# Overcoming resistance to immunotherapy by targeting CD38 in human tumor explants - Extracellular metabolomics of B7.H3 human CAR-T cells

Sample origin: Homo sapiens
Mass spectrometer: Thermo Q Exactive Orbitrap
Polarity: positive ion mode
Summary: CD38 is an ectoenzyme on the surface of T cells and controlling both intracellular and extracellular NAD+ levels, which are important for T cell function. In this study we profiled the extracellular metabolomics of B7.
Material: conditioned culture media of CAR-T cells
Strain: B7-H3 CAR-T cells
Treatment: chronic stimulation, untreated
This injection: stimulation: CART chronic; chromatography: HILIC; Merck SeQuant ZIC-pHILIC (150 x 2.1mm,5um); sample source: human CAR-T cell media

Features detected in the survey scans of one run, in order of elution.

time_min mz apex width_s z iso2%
3.29 302.123 7.9e5 21 - -
3.29 223.108 7.2e5 21 - -
3.29 198.076 7.0e5 31 - -
3.29 132.066 4.9e5 36 - -
3.29 211.071 4.7e5 27 - -
3.29 164.067 4.5e5 17 - -
3.31 140.071 7.1e5 17 - -
3.31 149.082 3.8e5 15 - -
3.31 284.113 3.7e5 21 - -
3.33 73.076 9.6e5 6 - -
3.33 270.155 9.1e5 24 - -
3.33 98.071 8.1e5 6 - -
3.33 206.129 4.7e5 21 - -
3.33 155.045 3.9e5 16 - -
3.35 88.076 1.6e6 26 - -
3.35 197.104 1.6e6 14 - -
3.35 241.118 8.6e5 39 - -
3.35 246.134 8.4e5 17 - -
3.35 212.056 3.4e5 14 - -
3.37 266.102 5.5e5 19 - -
3.37 154.086 4.2e5 35 - -
3.39 325.103 3.6e5 27 - -
3.41 277.016 6.3e5 12 - -
3.41 216.069 5.6e5 20 - -
3.41 450.170 4.9e5 36 - -
3.41 130.050 3.9e5 47 - -
3.41 176.038 3.8e5 27 - -
3.41 424.154 3.6e5 34 - -
3.41 254.064 3.4e5 10 - -
3.43 272.060 1.5e6 12 - -
3.43 172.061 1.3e6 22 - -
3.43 187.108 9.6e5 14 - -
3.43 120.056 6.3e5 12 - -
3.43 217.071 5.9e5 16 - -
3.43 255.098 5.1e5 27 - -
3.43 233.092 4.8e5 21 - -
3.43 255.034 4.5e5 10 - -
3.43 392.288 3.8e5 146 - -
3.45 326.125 2.3e6 8 1 -
3.45 110.079 1.6e6 5 - -
3.45 245.150 1.0e6 21 - -
3.45 325.129 6.5e5 8 - -
3.45 121.076 6.4e5 23 - -
3.45 160.133 5.7e5 17 - -
3.45 430.099 5.6e5 9 - -
3.45 170.045 4.7e5 20 - -
3.45 185.085 4.5e5 5 - -
3.45 240.087 4.1e5 21 - -
3.45 309.099 3.8e5 8 - -
3.47 274.092 8.2e5 15 - -
3.47 342.134 4.3e5 10 - -
3.47 256.129 3.6e5 24 - -
3.47 195.059 3.4e5 26 - -
3.48 285.125 1.8e6 12 - -
3.48 343.131 1.5e6 12 1 -
3.48 221.103 4.5e5 14 - -
3.48 284.129 4.4e5 8 - -
3.48 245.077 3.8e5 14 - -
3.50 127.081 3.6e6 19 - -
3.50 127.048 1.6e6 15 - -
3.50 154.061 1.3e6 15 - -
3.50 205.127 9.0e5 26 - -
3.50 81.045 8.3e5 92 - -
3.50 186.089 6.0e5 12 - -
3.50 271.064 4.1e5 12 - -
3.50 304.103 4.1e5 15 - -
3.52 149.071 3.4e6 15 - -
3.52 201.087 2.3e6 15 1 -
3.52 268.118 1.7e6 21 - -
3.52 286.104 1.1e6 12 - -
3.52 251.055 7.4e5 16 - -
3.52 205.064 6.8e5 17 - -
3.52 184.133 5.8e5 23 - -
3.52 120.068 5.7e5 10 - -
3.54 289.103 1.5e6 15 - -
3.54 73.076 9.1e5 7 - -
3.54 144.066 7.4e5 21 - -
3.54 109.080 4.8e5 13 - -
3.54 201.124 4.8e5 20 - -
3.54 96.068 4.5e5 12 - -
3.54 139.039 4.4e5 33 - -
3.54 281.005 3.5e5 12 - -
3.56 222.097 3.7e6 16 1 -
3.56 169.061 2.6e6 15 - -
3.56 171.094 1.7e6 17 - -
3.56 202.071 1.1e6 29 - -
3.56 268.082 8.7e5 17 - -
3.56 150.103 6.6e5 22 - -
3.56 258.097 6.5e5 15 - -
3.56 269.113 5.4e5 23 - -
3.56 193.109 4.3e5 29 - -
3.58 242.114 3.5e6 35 - -
3.58 137.046 3.5e6 16 - -
3.58 134.060 3.1e6 5 - -
3.58 285.108 1.6e6 19 1 -
3.58 188.092 8.1e5 22 - -
3.58 128.954 7.1e5 29 - -
3.58 378.149 6.0e5 22 - -
3.58 305.086 5.2e5 21 - -
3.58 120.044 5.2e5 20 - -
3.58 150.066 4.3e5 14 - -
3.58 153.083 3.6e5 16 - -
3.58 113.023 3.5e5 26 - -
3.58 227.055 3.5e5 19 - -
3.58 399.128 3.5e5 15 - -
3.60 127.124 1.6e6 15 - -
3.60 127.071 6.7e5 10 - -
3.60 200.103 6.2e5 17 - -
3.62 151.061 2.4e6 7 - -
3.62 146.027 1.3e6 24 - -
3.62 142.086 8.6e5 15 - -
3.62 127.097 8.3e5 19 - -
3.64 377.146 3.2e6 23 - -
3.64 187.060 2.5e6 17 - -
3.64 229.118 2.2e6 22 1 -
3.64 214.071 2.0e6 15 - -
3.64 245.066 1.2e6 13 - -
3.64 127.096 1.0e6 14 - -
3.64 169.050 9.4e5 16 - -
3.64 127.101 7.2e5 6 - -
3.64 138.019 6.9e5 10 - -
3.64 208.061 4.9e5 29 - -
3.64 243.117 4.5e5 31 - -
3.64 110.073 4.4e5 16 - -
3.64 129.102 4.0e5 23 - -
3.64 114.068 3.8e5 13 - -
3.64 233.077 3.7e5 10 - -
3.64 329.080 3.5e5 34 - -
3.64 256.082 3.4e5 22 - -
3.64 103.050 3.4e5 9 - -
3.66 138.066 6.6e5 17 - -
3.66 362.152 5.9e5 13 - -
3.66 121.040 5.7e5 19 - -
3.66 139.050 5.7e5 26 - -
3.66 170.065 4.8e5 10 - -
3.66 96.068 3.9e5 9 - -
3.66 235.069 3.9e5 16 - -
3.68 145.072 3.1e6 14 - -
3.68 136.087 1.8e6 17 - -
3.68 170.087 1.7e6 6 - -
3.68 86.060 1.4e6 19 - -
3.68 195.077 1.2e6 31 - -
3.68 135.063 1.1e6 6 - -
3.68 182.045 9.4e5 13 - -
3.68 74.097 6.5e5 111 - -
3.68 215.054 5.8e5 13 - -
3.68 102.066 4.3e5 21 - -
3.68 127.104 3.8e5 8 - -
3.70 170.071 1.4e6 9 - -
3.70 73.040 5.1e5 15 - -
3.70 154.075 4.6e5 12 - -
3.70 113.075 3.7e5 8 - -
3.72 274.055 3.6e6 17 1 -
3.72 111.055 2.2e6 27 - -
3.72 118.123 1.2e6 17 - -
3.72 116.046 1.1e6 9 - -
3.72 195.081 1.1e6 16 - -
3.72 154.990 1.1e6 12 - -
3.72 273.059 9.3e5 16 - -
3.72 152.065 7.3e5 12 - -
3.72 207.124 6.1e5 82 - -
3.72 247.144 4.6e5 20 - -
3.72 248.076 3.9e5 17 - -
3.74 124.076 3.8e6 15 1 -
3.74 126.066 8.6e5 55 - -
3.74 118.065 6.9e5 15 - -
3.76 171.078 1.5e6 8 - -
3.76 384.129 6.9e5 34 - -
3.76 165.066 4.0e5 24 - -
3.77 346.144 1.6e6 12 - -
3.77 283.104 1.3e6 22 - -
3.77 112.112 6.4e5 50 - -
3.77 111.092 5.6e5 30 - -
3.77 200.201 4.7e5 162 - -
3.77 193.097 4.1e5 14 - -
3.79 83.060 3.5e6 29 - -
3.79 170.089 3.4e6 8 - -
3.79 308.094 3.1e6 9 1 -
3.79 231.098 2.8e6 24 1 -
3.79 131.034 1.8e6 7 - -
3.79 170.092 1.6e6 14 - -
3.79 312.130 1.4e6 20 - -
3.79 99.055 1.3e6 13 - -
3.79 162.055 1.2e6 12 - -
3.79 170.021 1.1e6 15 - -
3.79 307.097 8.7e5 9 - -
3.79 122.060 5.7e5 14 - -
3.79 115.039 4.2e5 17 - -
3.81 118.086 3.7e6 58 - -
3.81 215.103 2.7e6 37 - -
3.81 153.066 1.2e6 24 - -
3.81 75.055 8.6e5 12 - -
3.81 137.082 8.2e5 15 - -
3.81 376.142 5.1e5 22 - -
3.81 170.056 5.0e5 15 - -
3.81 199.072 4.7e5 36 - -
3.81 106.065 4.7e5 16 - -
3.81 249.123 4.3e5 17 - -
3.81 181.108 4.2e5 17 - -
3.81 221.103 3.4e5 16 - -
